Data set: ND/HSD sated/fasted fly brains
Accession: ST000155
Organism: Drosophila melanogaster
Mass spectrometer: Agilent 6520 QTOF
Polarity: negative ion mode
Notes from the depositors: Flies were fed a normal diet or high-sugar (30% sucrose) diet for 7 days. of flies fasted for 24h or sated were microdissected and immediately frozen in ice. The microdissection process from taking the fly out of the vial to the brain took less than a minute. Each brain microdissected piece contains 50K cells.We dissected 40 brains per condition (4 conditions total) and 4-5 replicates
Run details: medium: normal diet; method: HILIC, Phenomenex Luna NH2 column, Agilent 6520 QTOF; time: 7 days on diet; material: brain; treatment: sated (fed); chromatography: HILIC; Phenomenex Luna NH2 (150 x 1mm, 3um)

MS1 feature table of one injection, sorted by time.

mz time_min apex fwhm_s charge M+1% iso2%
410.820 12.45 1.3e3 24 - - -
388.027 12.45 1.3e3 15 - - -
468.857 12.45 1.3e3 9 - - -
137.034 12.45 1.2e3 12 - - -
368.894 12.45 1.2e3 5 - - -
282.889 12.45 1.1e3 6 - - -
362.817 12.45 1.1e3 12 - - -
256.926 12.45 1.0e3 8 - - -
176.927 12.45 1.0e3 12 - - -
322.886 12.45 8.9e2 7 - - -
446.965 12.45 8.6e2 9 - - -
723.476 12.45 7.7e2 23 - - -
672.934 12.45 7.5e2 9 - - -
182.923 12.45 6.4e2 8 - - -
386.858 12.46 1.2e3 12 - - -
344.850 12.46 1.1e3 8 - - -
420.856 12.46 7.9e2 8 - - -
470.775 12.46 7.5e2 20 - - -
59.085 12.46 7.1e2 47 - - -
224.933 12.50 1.4e3 21 - - -
94.980 12.50 1.1e3 8 - - -
320.894 12.50 9.9e2 5 - - -
298.920 12.50 9.1e2 9 - - -
283.264 12.50 7.8e2 16 - - -
650.844 12.50 7.0e2 8 - - -
470.940 12.51 1.2e3 9 - - -
346.928 12.51 1.2e3 12 - - -
328.899 12.53 2.0e3 28 - - -
255.232 12.53 1.5e3 74 - - -
556.941 12.53 9.4e2 18 - - -
380.926 12.53 8.6e2 14 - - -
330.903 12.53 7.7e2 26 - - -
387.943 12.53 7.4e2 18 - - -
540.902 12.53 6.7e2 10 - - -
710.474 12.53 6.6e2 19 - - -
492.904 12.58 1.6e3 20 - - -
450.818 12.58 8.5e2 15 - - -
258.925 12.58 6.8e2 9 - - -
199.169 12.58 6.7e2 26 - - -
410.900 12.60 2.0e3 26 - - -
354.858 12.60 1.5e3 57 - - -
306.853 12.60 1.1e3 26 - - -
458.901 12.60 9.9e2 13 - - -
458.824 12.60 9.3e2 22 - - -
330.991 12.60 7.8e2 26 - - -
624.791 12.61 6.8e2 7 - - -
183.005 12.63 1.5e3 42 - - -
344.856 12.63 1.2e3 12 - - -
402.816 12.63 8.7e2 12 - - -
248.972 12.65 2.1e3 132 - - -
526.981 12.65 7.8e2 14 - - -
492.814 12.65 7.4e2 17 - - -
592.832 12.65 7.3e2 7 - - -
512.825 12.65 6.9e2 7 - - -
540.817 12.65 6.6e2 11 - - -
416.897 12.66 9.0e2 9 - - -
320.898 12.66 7.7e2 8 - - -
344.862 12.70 9.4e2 10 - - -
514.798 12.70 7.0e2 10 - - -
248.897 12.71 1.1e3 11 - - -
458.906 12.71 9.2e2 26 - - -
546.840 12.71 9.1e2 8 - - -
386.853 12.71 8.8e2 7 - - -
442.987 12.71 8.2e2 6 - - -
288.968 12.71 8.1e2 24 - - -
306.933 12.73 9.4e2 5 - - -
134.972 12.73 7.5e2 20 - - -
512.837 12.73 7.1e2 5 - - -
556.935 12.75 8.9e2 11 - - -
369.979 12.75 6.8e2 20 - - -
340.989 12.76 1.9e3 47 - - -
362.901 12.76 9.9e2 12 - - -
612.797 12.76 9.4e2 25 - - -
155.947 12.76 6.5e2 16 - - -
450.826 12.78 9.0e2 10 - - -
338.930 12.78 8.1e2 4 - - -
504.994 12.78 6.8e2 15 - - -
164.975 12.80 1.6e3 30 - - -
360.987 12.80 1.1e3 37 - - -
540.824 12.80 8.6e2 29 - - -
292.892 12.80 8.5e2 18 - - -
257.046 12.80 7.5e2 14 - - -
326.911 12.80 6.6e2 9 - - -
458.833 12.81 1.0e3 9 - - -
508.863 12.81 9.2e2 8 - - -
178.984 12.81 8.3e2 14 - - -
498.821 12.81 7.5e2 15 - - -
408.907 12.81 7.4e2 18 - - -
646.803 12.81 6.5e2 15 - - -
177.984 12.83 1.4e3 81 - - -
410.897 12.83 1.1e3 22 - - -
594.789 12.83 9.6e2 21 - - -
548.954 12.83 7.3e2 21 - - -
392.935 12.85 2.2e3 48 - - -
358.944 12.85 2.0e3 40 1 22 -
258.985 12.85 1.8e3 62 - - -
302.948 12.85 1.6e3 54 - - -
262.943 12.85 1.6e3 25 - - -
474.934 12.85 1.3e3 21 - - -
384.949 12.85 1.3e3 27 - - -
440.943 12.85 1.2e3 27 - - -
440.872 12.85 1.0e3 17 - - -
180.946 12.86 1.2e3 19 - - -
411.989 12.86 1.2e3 36 - - -
466.951 12.86 1.1e3 36 - - -
257.048 12.86 7.5e2 6 - - -
506.830 12.88 1.1e3 42 - - -
258.922 12.88 7.7e2 17 - - -
824.723 12.88 7.1e2 28 - - -
384.867 12.88 6.5e2 13 - - -
176.045 12.90 1.5e3 15 - - -
247.984 12.90 1.2e3 34 - - -
336.903 12.90 8.3e2 18 - - -
442.990 12.90 8.3e2 4 - - -
516.833 12.90 6.8e2 10 - - -
428.848 12.90 6.6e2 25 - - -
392.858 12.91 1.3e3 55 - - -
185.022 12.91 1.2e3 15 - - -
156.987 12.93 9.6e2 16 - - -
99.006 12.95 1.5e3 44 - - -
512.829 12.95 9.5e2 35 - - -
416.896 12.95 9.3e2 12 - - -
488.814 12.95 6.9e2 12 - - -
450.830 12.96 1.1e3 44 - - -
60.018 12.96 9.3e2 16 - - -
434.858 12.98 1.7e3 39 - - -
329.986 12.98 1.3e3 31 - - -
534.812 12.98 9.9e2 48 - - -
556.796 12.98 8.1e2 29 - - -
235.178 12.98 6.7e2 20 - - -
369.975 12.98 6.6e2 14 - - -
562.802 13.00 8.9e2 22 - - -
402.991 13.00 7.5e2 9 - - -
248.897 13.01 8.7e2 23 - - -
257.046 13.01 8.2e2 16 - - -
506.838 13.01 7.1e2 8 - - -
214.928 13.01 6.6e2 18 - - -
458.828 13.03 1.0e3 13 - - -
662.761 13.03 6.9e2 12 - - -
408.912 13.03 6.8e2 13 - - -
376.904 13.05 1.4e3 41 - - -
456.836 13.05 1.0e3 59 - - -
178.981 13.06 8.9e2 60 - - -
528.807 13.06 7.3e2 17 - - -
220.947 13.06 6.6e2 21 - - -
402.994 13.08 8.9e2 5 - - -
218.973 13.08 7.1e2 26 - - -
217.003 13.10 8.6e2 43 - - -
283.263 13.11 1.0e3 53 - - -
691.977 13.11 8.2e2 10 - - -
206.965 13.11 7.3e2 9 - - -
384.862 13.11 6.8e2 19 - - -
158.948 13.13 8.9e2 14 - - -
380.924 13.13 7.4e2 19 - - -
220.940 13.13 7.0e2 10 - - -
458.834 13.16 9.7e2 23 - - -
326.909 13.16 7.5e2 28 - - -
217.000 13.16 7.0e2 14 - - -
164.969 13.18 1.5e3 27 - - -
358.938 13.18 1.4e3 9 1 38 -
258.925 13.18 7.7e2 4 - - -
416.841 13.20 1.3e3 43 - - -
440.869 13.20 1.2e3 5 - - -
408.905 13.20 7.0e2 11 - - -
336.905 13.21 1.1e3 21 - - -
262.948 13.23 1.8e3 9 - - -
292.895 13.23 1.0e3 16 - - -
392.931 13.23 9.3e2 15 - - -
450.963 13.23 8.8e2 6 - - -
257.044 13.23 7.5e2 26 - - -
556.793 13.25 8.7e2 25 - - -
428.847 13.25 7.4e2 11 - - -
408.833 13.25 6.8e2 33 - - -
178.979 13.26 8.6e2 8 - - -
336.955 13.26 6.7e2 9 - - -
1041.036 13.28 1.7e3 7 - - -
141.124 13.31 1.1e3 34 - - -
540.825 13.31 7.7e2 6 - - -
310.931 13.33 1.5e3 15 - - -
594.771 13.33 6.6e2 16 - - -
258.987 13.36 1.0e3 16 - - -
238.899 13.36 8.2e2 9 - - -
198.908 13.38 7.3e2 16 - - -
248.894 13.38 7.1e2 6 - - -
302.868 13.38 7.1e2 21 - - -
118.964 13.38 6.7e2 6 - - -
223.020 13.40 2.1e3 21 - - -
136.937 13.40 1.8e3 53 - - -
256.931 13.40 6.6e2 12 - - -
230.924 13.41 1.6e3 56 - - -
262.950 13.41 1.5e3 25 - - -
216.923 13.43 7.5e2 41 - - -
344.956 13.45 1.2e3 10 - - -
174.951 13.45 1.1e3 11 - - -
350.869 13.46 1.4e3 67 - - -
244.905 13.46 1.4e3 50 - - -
376.907 13.48 6.6e2 10 - - -
134.972 13.50 1.4e3 87 - - -
124.962 13.50 1.0e3 25 - - -
235.180 13.50 7.2e2 51 - - -
